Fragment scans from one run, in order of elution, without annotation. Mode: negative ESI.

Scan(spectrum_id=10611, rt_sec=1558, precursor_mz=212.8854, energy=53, mz=np.array([61.988, 64.952, 65.890, 120.900, 184.903]), relInt=np.array([62, 7, 8, 100, 14]))

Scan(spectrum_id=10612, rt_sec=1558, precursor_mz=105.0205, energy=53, mz=np.array([54.348, 59.014, 60.080, 91.993]), relInt=np.array([18, 100, 19, 26]))

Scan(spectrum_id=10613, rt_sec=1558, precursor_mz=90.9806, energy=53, mz=np.array([67.544, 83.174]), relInt=np.array([96, 100]))

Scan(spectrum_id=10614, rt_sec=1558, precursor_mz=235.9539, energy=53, mz=np.array([61.988, 80.640, 86.695, 86.700, 87.394, 90.975, 91.306, 91.727, 91.991, 92.289, 102.325, 119.413, 197.476]), relInt=np.array([100, 9, 10, 9, 10, 8, 11, 8, 11, 8, 12, 10, 9]))

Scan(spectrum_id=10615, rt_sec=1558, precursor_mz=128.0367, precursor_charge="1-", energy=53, mz=np.array([52.909, 74.994, 75.874, 84.944, 112.875]), relInt=np.array([18, 20, 24, 100, 21]))

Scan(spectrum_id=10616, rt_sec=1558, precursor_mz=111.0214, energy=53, mz=np.array([54.571, 63.184, 69.835, 78.960, 84.500, 91.992]), relInt=np.array([36, 42, 42, 100, 39, 51]))

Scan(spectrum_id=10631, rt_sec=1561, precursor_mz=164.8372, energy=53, mz=np.array([50.424, 60.583, 78.959, 90.297, 95.539, 164.837]), relInt=np.array([5, 5, 7, 7, 6, 100]))

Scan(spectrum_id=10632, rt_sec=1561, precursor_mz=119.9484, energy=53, mz=np.array([61.988, 78.891, 79.869, 91.992]), relInt=np.array([100, 2, 2, 2]))

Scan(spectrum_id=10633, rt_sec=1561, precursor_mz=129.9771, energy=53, mz=np.array([50.245, 53.097, 57.339, 61.380, 61.988, 85.996, 88.041]), relInt=np.array([2, 2, 2, 3, 100, 3, 3]))

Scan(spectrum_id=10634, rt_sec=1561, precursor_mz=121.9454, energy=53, mz=np.array([61.988, 62.946, 94.031, 121.945]), relInt=np.array([100, 5, 7, 6]))

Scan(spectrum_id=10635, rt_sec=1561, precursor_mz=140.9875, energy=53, mz=np.array([54.101, 56.343, 66.769, 80.549, 91.993, 100.247, 101.612, 128.313]), relInt=np.array([49, 53, 44, 46, 100, 52, 59, 47]))

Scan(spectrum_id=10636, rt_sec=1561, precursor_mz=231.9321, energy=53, mz=np.array([61.907, 61.988, 68.081, 91.990, 99.927, 200.227, 229.769]), relInt=np.array([4, 100, 4, 11, 14, 5, 6]))

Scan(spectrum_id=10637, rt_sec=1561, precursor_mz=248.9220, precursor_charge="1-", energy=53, mz=np.array([50.740, 53.808, 59.291, 63.832, 65.615, 74.248, 86.712, 91.992, 99.927]), relInt=np.array([26, 26, 26, 31, 28, 34, 37, 40, 100]))

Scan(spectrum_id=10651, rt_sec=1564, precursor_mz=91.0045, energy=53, mz=np.array([59.403, 60.940, 61.239, 62.028, 62.183, 67.481, 78.575, 80.771]), relInt=np.array([92, 74, 80, 82, 97, 86, 100, 82]))

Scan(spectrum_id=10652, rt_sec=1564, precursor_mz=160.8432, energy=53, mz=np.array([50.816, 54.590, 58.851, 62.500, 63.142, 63.669, 133.670, 160.843]), relInt=np.array([2, 2, 2, 2, 2, 2, 2, 100]))

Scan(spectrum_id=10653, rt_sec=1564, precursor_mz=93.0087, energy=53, mz=np.array([64.007, 65.015, 78.923, 82.024, 82.945, 93.010]), relInt=np.array([91, 100, 79, 64, 70, 87]))

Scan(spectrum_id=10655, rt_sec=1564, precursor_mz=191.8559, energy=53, mz=np.array([52.905, 58.968, 61.988, 145.864, 163.874, 191.857]), relInt=np.array([3, 4, 100, 49, 33, 8]))

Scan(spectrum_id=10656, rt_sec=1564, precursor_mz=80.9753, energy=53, mz=np.array([52.701, 54.969, 75.910]), relInt=np.array([76, 89, 100]))

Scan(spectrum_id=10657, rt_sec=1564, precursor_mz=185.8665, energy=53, mz=np.array([57.976, 61.988, 62.022, 139.874, 157.885]), relInt=np.array([10, 100, 6, 75, 35]))

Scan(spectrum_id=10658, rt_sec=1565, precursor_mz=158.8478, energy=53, mz=np.array([57.079, 103.998, 153.822, 158.849]), relInt=np.array([28, 27, 30, 100]))

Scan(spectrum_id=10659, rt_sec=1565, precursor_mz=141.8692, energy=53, mz=np.array([55.447, 79.783, 86.698, 105.186, 110.519, 120.138, 141.870]), relInt=np.array([57, 87, 98, 70, 81, 72, 100]))

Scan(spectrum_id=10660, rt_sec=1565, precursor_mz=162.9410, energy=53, mz=np.array([61.070, 61.988, 83.947, 91.992]), relInt=np.array([10, 100, 11, 15]))

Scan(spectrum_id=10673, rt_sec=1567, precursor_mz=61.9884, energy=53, mz=np.array([61.988]), relInt=np.array([100]))

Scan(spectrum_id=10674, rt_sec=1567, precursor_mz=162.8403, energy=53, mz=np.array([61.988, 90.048, 91.989, 162.841]), relInt=np.array([18, 2, 3, 100]))

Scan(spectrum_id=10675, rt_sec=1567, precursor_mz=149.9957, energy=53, mz=np.array([60.623, 61.764, 76.314, 85.225, 91.990, 93.738, 149.995]), relInt=np.array([65, 59, 67, 69, 66, 64, 100]))

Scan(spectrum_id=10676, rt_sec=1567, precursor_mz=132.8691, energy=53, mz=np.array([68.996, 69.979, 71.014, 91.991, 115.005, 132.869]), relInt=np.array([65, 10, 14, 15, 15, 100]))

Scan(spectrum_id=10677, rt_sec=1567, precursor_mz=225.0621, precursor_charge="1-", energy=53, mz=np.array([61.988, 87.926, 91.988, 91.993, 104.930, 151.877]), relInt=np.array([100, 31, 22, 35, 54, 23]))

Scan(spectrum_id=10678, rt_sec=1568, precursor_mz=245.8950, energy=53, mz=np.array([61.988]), relInt=np.array([100]))

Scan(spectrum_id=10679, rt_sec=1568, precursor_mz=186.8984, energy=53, mz=np.array([61.988, 91.992, 122.896, 186.899]), relInt=np.array([100, 6, 41, 10]))

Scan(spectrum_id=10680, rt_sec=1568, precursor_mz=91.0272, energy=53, mz=np.array([50.290, 78.742, 89.131]), relInt=np.array([75, 85, 100]))

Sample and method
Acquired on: Thermo Q Exactive Orbitrap
Run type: pooled QC
Sample: chromatography: HILIC; Merck SeQuant ZIC-HILIC (150 x 2.1 mm, 5 µm); sample source: Quality Control; material: Duodenum; treatment group: Quality Control
Study: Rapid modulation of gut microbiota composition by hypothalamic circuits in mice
